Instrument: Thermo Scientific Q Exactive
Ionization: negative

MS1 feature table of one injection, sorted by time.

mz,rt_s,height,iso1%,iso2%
140.964,963,5.5e4,-,-
192.023,965,5.1e4,-,-
181.947,967,7.4e4,-,-
298.932,967,6.8e4,-,-
130.134,968,5.7e4,-,-
89.051,968,4.7e4,-,-
116.035,968,7.6e4,-,-
94.951,969,7.6e4,-,-
78.937,969,7.2e4,-,-
130.041,969,4.9e4,-,-
434.865,970,4.7e4,-,-
78.981,971,8.3e4,-,-
276.895,972,8.4e4,-,-
254.959,972,3.9e4,-,-
178.884,973,1.4e5,-,-
294.906,974,4.7e4,-,-
97.000,975,2.6e5,-,-
314.906,977,1.5e5,-,-
334.880,977,8.4e4,-,-
454.839,977,4.2e4,-,-
396.854,977,4.2e4,-,-
216.929,978,4.1e5,-,-
198.918,978,1.0e5,-,-
336.888,978,1.0e5,-,-
95.010,978,9.4e4,-,-
412.883,978,5.4e4,-,-
155.063,978,4.1e4,-,-
96.939,979,2.7e5,-,-
94.951,979,9.3e4,-,-
198.983,979,7.5e4,-,-
98.974,980,1.5e5,-,-
159.965,980,1.4e5,-,-
352.850,980,9.1e4,-,-
122.025,980,3.8e4,-,-
96.939,981,2.5e5,-,-
292.924,981,1.2e5,-,-
176.936,982,3.4e5,-,-
197.895,982,1.3e5,13,-
78.981,982,8.7e4,-,-
141.071,982,6.1e4,-,-
158.925,983,4.8e4,-,-
274.873,984,3.2e5,-,-
314.880,984,2.2e5,-,-
356.862,984,7.8e4,-,-
80.963,984,5.4e4,-,-
332.891,984,3.7e4,-,-
394.847,984,3.6e4,-,-
236.903,985,2.1e5,-,-
95.010,985,9.5e4,-,-
278.950,985,4.3e4,-,-
330.902,986,1.3e5,-,-
194.937,987,5.6e4,-,-
130.135,987,5.4e4,-,-
155.063,987,4.6e4,-,-
89.051,987,4.5e4,-,-
94.951,987,1.0e5,-,-
78.936,987,8.6e4,-,-
358.887,987,5.4e4,-,-
272.924,987,3.8e4,-,-
296.870,988,4.1e4,-,-
155.065,988,4.0e4,-,-
78.981,989,7.9e4,-,-
174.937,989,7.4e4,-,-
374.847,989,4.1e4,-,-
97.000,990,2.6e5,-,-
95.010,990,1.1e5,-,-
141.070,990,6.2e4,-,-
275.872,990,5.1e4,-,-
200.943,990,4.8e4,-,-
89.051,990,4.5e4,-,-
194.901,990,6.2e4,-,-
130.135,990,5.4e4,-,-
176.944,990,4.3e4,-,-
122.025,990,3.6e4,-,-
94.951,992,1.1e5,-,-
130.041,992,4.8e4,-,-
156.936,992,4.7e4,-,-
154.941,992,4.3e4,-,-
138.971,992,3.8e4,-,-
252.924,993,3.9e5,-,-
95.976,993,8.6e4,-,-
234.914,994,3.8e5,-,-
95.010,994,1.1e5,-,-
274.880,994,4.7e4,-,-
235.913,994,3.8e4,-,-
98.956,995,5.2e4,-,-
270.926,995,4.6e4,-,-
175.946,995,6.5e4,-,-
312.891,996,1.4e5,-,-
350.861,996,1.2e5,25,-
196.910,996,4.4e4,-,-
294.994,996,3.9e4,-,-
278.921,996,3.8e4,-,-
96.939,996,2.6e5,-,-
78.937,996,8.4e4,-,-
88.998,996,4.4e4,-,-
372.971,996,4.1e4,-,-
253.924,996,4.1e4,-,-
356.898,996,4.0e4,-,-
348.913,997,7.5e4,-,-
192.911,998,1.4e5,-,-
94.951,998,1.2e5,-,-
196.903,998,7.3e4,-,-
82.030,999,8.2e4,-,-
273.883,999,1.6e5,10,-
196.904,999,4.9e4,-,-
270.889,999,4.4e4,-,-
122.025,1000,3.6e4,-,-
124.040,1001,4.2e4,-,-
97.000,1002,2.3e5,-,-
86.000,1002,2.2e5,-,-
78.981,1002,7.6e4,-,-
352.862,1002,4.0e4,-,-
155.063,1002,5.3e4,-,-
167.983,1002,5.0e4,-,-
192.958,1003,5.7e4,-,-
313.931,1004,7.9e4,-,-
96.985,1004,7.1e4,-,-
278.001,1004,7.0e4,-,-
155.066,1005,6.8e4,-,-
146.966,1005,3.2e5,-,-
96.985,1005,6.9e4,-,-
156.999,1006,1.4e5,-,-
116.035,1006,7.4e4,-,-
192.958,1007,2.7e5,-,-
365.052,1007,7.7e4,-,-
157.053,1008,3.3e5,-,-
148.973,1008,3.6e4,-,-
156.928,1008,3.1e5,-,-
174.955,1008,4.1e4,-,-
121.014,1009,6.1e4,-,-
162.940,1010,2.5e5,-,-
270.003,1010,2.2e5,-,-
232.902,1010,1.5e5,-,-
116.035,1010,6.5e4,-,-
89.051,1010,4.4e4,-,-
154.941,1010,4.0e4,-,-
95.980,1011,4.0e5,-,-
96.977,1011,2.7e5,-,-
97.000,1011,2.0e5,-,-
95.010,1011,1.3e5,-,-
94.952,1011,8.5e4,-,-
161.944,1011,5.8e4,-,-
130.041,1011,4.1e4,-,-
428.857,1011,3.7e4,-,-
72.969,1011,3.6e4,-,-
134.926,1012,5.1e4,-,-
145.087,1012,3.6e4,-,-
160.949,1013,3.6e5,-,-
116.960,1013,2.3e5,-,-
292.828,1013,5.0e4,-,-
336.818,1013,4.3e4,-,-
117.955,1013,4.1e4,-,-
91.030,1013,3.8e4,-,-
255.014,1013,3.8e4,-,-
252.893,1013,2.4e5,-,-
292.924,1013,1.9e5,-,-
238.859,1013,1.4e5,-,-
330.880,1013,1.2e5,-,-
196.926,1013,1.2e5,-,-
290.935,1013,1.0e5,-,-
334.838,1013,9.5e4,-,-
216.994,1013,8.1e4,-,-
155.065,1013,7.9e4,-,-
139.976,1013,6.2e4,-,-
130.135,1013,5.4e4,-,-
150.947,1013,5.1e4,-,-
298.862,1013,4.6e4,-,-
274.903,1013,4.0e4,-,-
139.995,1013,3.7e4,-,-
212.957,1014,2.5e5,-,-
95.986,1014,7.7e4,-,-
296.901,1014,7.1e4,-,-
99.047,1014,4.5e4,-,-
157.986,1014,4.3e4,-,-
252.039,1014,4.0e4,-,-
270.849,1014,3.9e4,-,-
258.945,1014,3.8e4,-,-
368.912,1014,3.5e4,-,-
294.903,1014,3.2e5,-,-
256.947,1014,2.0e5,-,-
159.992,1014,1.7e5,19,-
230.913,1014,1.7e5,-,-
296.882,1014,1.3e5,-,-
196.945,1014,1.1e5,-,-
271.999,1014,8.8e4,-,-
270.935,1014,6.6e4,-,-
214.956,1014,4.8e4,-,-
156.005,1015,1.1e5,-,-
116.978,1015,8.0e4,-,-
222.885,1016,1.2e5,-,-
160.968,1016,9.7e4,-,-
143.970,1016,8.9e4,-,-
320.844,1016,6.8e4,-,-
132.946,1016,5.9e4,-,-
94.030,1016,5.8e4,-,-
320.863,1016,5.3e4,-,-
272.895,1016,5.1e4,-,-
280.908,1016,1.4e5,-,-
276.854,1016,1.4e5,-,-
109.041,1016,9.6e4,-,-
342.826,1016,8.9e4,-,-
402.847,1016,5.0e4,-,-
412.883,1016,4.9e4,-,-
256.864,1016,4.5e4,-,-
100.004,1016,3.9e4,-,-
270.906,1016,3.6e4,-,-
182.931,1016,3.6e4,-,-
276.950,1017,3.3e5,-,-
318.864,1017,2.0e5,-,-
140.997,1017,1.2e5,-,-
198.963,1017,9.2e4,-,-
180.041,1017,4.8e4,-,-
254.875,1017,4.3e4,-,-
172.929,1017,3.6e4,-,-
92.025,1017,3.6e4,-,-
314.906,1017,2.6e5,-,-
214.940,1017,2.0e5,-,-
99.038,1017,1.9e5,-,-
216.929,1017,1.8e5,-,-
194.908,1017,1.7e5,-,-
107.036,1017,8.5e4,-,-
312.917,1017,8.5e4,-,-
304.870,1017,8.4e4,-,-
206.911,1017,6.4e4,-,-
240.890,1017,6.1e4,-,-
282.888,1017,5.7e4,-,-
374.927,1017,4.8e4,-,-
260.880,1018,3.0e5,-,-
240.973,1018,2.2e5,-,-
326.852,1018,1.8e5,-,-
334.896,1018,1.7e5,-,-
180.952,1018,1.6e5,-,-
97.000,1018,1.5e5,-,-
96.940,1018,1.3e5,-,-
362.912,1018,1.2e5,-,-
396.909,1018,1.2e5,-,-
95.010,1018,1.0e5,-,-
304.889,1018,8.2e4,-,-
358.857,1018,8.1e4,-,-
378.886,1018,7.6e4,-,-
264.960,1018,5.8e4,-,-
336.888,1018,5.7e4,-,-
78.981,1018,5.0e4,-,-
364.891,1018,4.8e4,-,-
388.852,1018,4.7e4,-,-
130.135,1018,4.5e4,-,-
378.904,1018,4.1e4,-,-
338.867,1018,4.1e4,-,-
266.914,1018,4.1e4,-,-
338.951,1018,3.7e4,-,-
336.971,1018,3.5e5,-,-
342.883,1018,2.3e5,-,-
256.921,1018,1.2e5,-,-
366.844,1018,8.7e4,-,-
322.893,1018,7.5e4,-,-
424.829,1018,5.0e4,-,-
89.051,1018,4.5e4,-,-
224.978,1018,4.2e4,-,-
238.901,1018,3.9e4,-,-
310.878,1019,2.8e5,-,-
264.935,1019,1.8e5,-,-
320.914,1019,1.4e5,-,-
482.871,1019,9.7e4,-,-
177.983,1019,8.1e4,-,-
320.920,1019,7.9e4,-,-
296.959,1019,7.9e4,-,-
490.858,1019,7.2e4,-,-
386.873,1019,6.7e4,-,-
144.973,1019,5.3e4,-,-
432.816,1019,4.8e4,-,-
159.009,1019,4.8e4,-,-
239.112,1019,4.7e4,-,-
418.891,1019,4.3e4,-,-
384.894,1020,3.2e5,-,-
240.992,1020,2.9e5,-,-
239.997,1020,2.3e5,-,-
350.870,1020,1.6e5,-,-
274.961,1020,1.5e5,-,-
416.899,1020,1.2e5,-,-
96.939,1020,1.2e5,-,-
288.896,1020,1.2e5,-,-
468.876,1020,9.0e4,-,-
444.915,1020,8.4e4,-,-
408.855,1020,8.4e4,-,-
416.842,1020,8.3e4,-,-
248.940,1020,7.9e4,-,-
224.916,1020,7.7e4,-,-
454.881,1020,7.4e4,-,-
118.952,1020,6.6e4,-,-
372.878,1020,6.4e4,-,-
114.935,1020,5.9e4,-,-
262.819,1020,5.0e4,-,-
180.977,1020,4.6e4,-,-
263.092,1020,4.2e4,-,-
134.973,1020,2.2e5,-,-
400.868,1020,1.2e5,-,-
288.915,1020,8.7e4,-,-
178.963,1020,7.0e4,-,-
260.937,1020,6.9e4,-,-
254.932,1020,6.3e4,-,-
444.933,1020,5.9e4,-,-
223.127,1021,2.3e5,-,-
240.947,1021,2.0e5,-,-
466.896,1021,2.0e5,-,-
402.917,1021,1.2e5,-,-
370.899,1021,1.1e5,-,-
206.950,1021,8.0e4,-,-
80.012,1021,7.4e4,-,-
198.075,1021,6.5e4,-,-
345.954,1021,5.5e4,-,-
380.935,1021,3.8e5,-,-
244.963,1021,3.7e5,-,-
400.925,1021,3.1e5,-,-
408.912,1021,2.9e5,-,-
458.967,1021,2.9e5,-,-
418.974,1021,2.4e5,-,-
268.925,1021,1.8e5,-,-
194.906,1021,1.8e5,-,-
462.938,1021,1.8e5,-,-
346.938,1021,1.7e5,-,-
474.884,1021,1.7e5,-,-
158.939,1021,1.6e5,-,-
548.900,1021,1.4e5,-,-
534.905,1021,9.4e4,-,-
164.978,1021,9.0e4,-,-
424.886,1021,8.9e4,-,-
432.873,1021,8.6e4,-,-
296.943,1021,8.3e4,-,-
254.961,1021,7.9e4,-,-
176.044,1021,7.6e4,-,-
330.943,1021,7.3e4,-,-
140.009,1021,7.1e4,-,-
526.917,1021,6.2e4,-,-
392.881,1022,2.8e5,-,-
482.928,1022,2.3e5,-,-
500.978,1022,1.5e5,-,-
198.966,1022,1.3e5,-,-
452.902,1022,1.3e5,-,-
540.970,1022,1.2e5,-,-
84.991,1022,1.1e5,-,-
358.953,1022,1.0e5,-,-
182.989,1022,8.1e4,-,-
156.944,1022,5.6e4,-,-
283.023,1022,5.5e4,-,-
101.981,1022,2.9e5,-,-
556.887,1022,1.6e5,-,-
354.925,1022,1.4e5,-,-
564.931,1023,1.6e5,-,-
306.919,1023,1.1e5,-,-
608.921,1023,8.8e4,-,-
427.957,1023,8.0e4,-,-
99.038,1024,2.7e5,-,-
280.985,1024,1.9e5,-,-
630.903,1024,1.5e5,-,-
544.941,1024,1.3e5,-,-
498.902,1024,1.1e5,-,-
248.961,1024,1.0e5,-,-
261.979,1024,9.1e4,-,-
616.909,1024,8.6e4,-,-
206.975,1024,8.5e4,-,-
566.922,1024,6.7e4,-,-
376.907,1024,3.5e5,-,-
524.938,1024,3.4e5,-,-
606.942,1024,2.9e5,-,-
458.910,1024,2.9e5,-,-
490.915,1024,2.4e5,-,-
572.918,1024,2.2e5,-,-
510.944,1024,2.1e5,-,-
638.891,1024,2.0e5,-,-
436.928,1024,2.0e5,-,-
248.986,1024,2.0e5,-,-
654.922,1024,1.9e5,-,-
232.925,1024,1.2e5,-,-
173.957,1024,1.1e5,-,-
484.920,1024,1.1e5,-,-
564.874,1024,1.1e5,-,-
328.001,1024,9.7e4,-,-
190.955,1024,9.0e4,-,-
155.947,1024,8.3e4,-,-
93.046,1024,8.1e4,-,-
196.994,1025,4.1e5,-,-
248.997,1025,3.3e5,-,-
304.940,1025,3.3e5,-,-
131.083,1025,2.4e5,-,-
362.988,1025,2.3e5,-,-
592.947,1025,2.2e5,-,-
232.966,1025,2.2e5,-,-
205.974,1025,1.8e5,-,-
232.979,1025,1.8e5,-,-
279.990,1025,1.7e5,-,-
247.105,1025,1.7e5,-,-
428.941,1025,1.5e5,-,-
444.991,1025,1.3e5,-,-
510.963,1025,1.2e5,-,-
174.955,1025,9.4e4,-,-
592.965,1025,9.4e4,-,-
179.976,1025,9.1e4,-,-
166.994,1025,2.9e5,-,-
388.922,1025,1.5e5,-,-
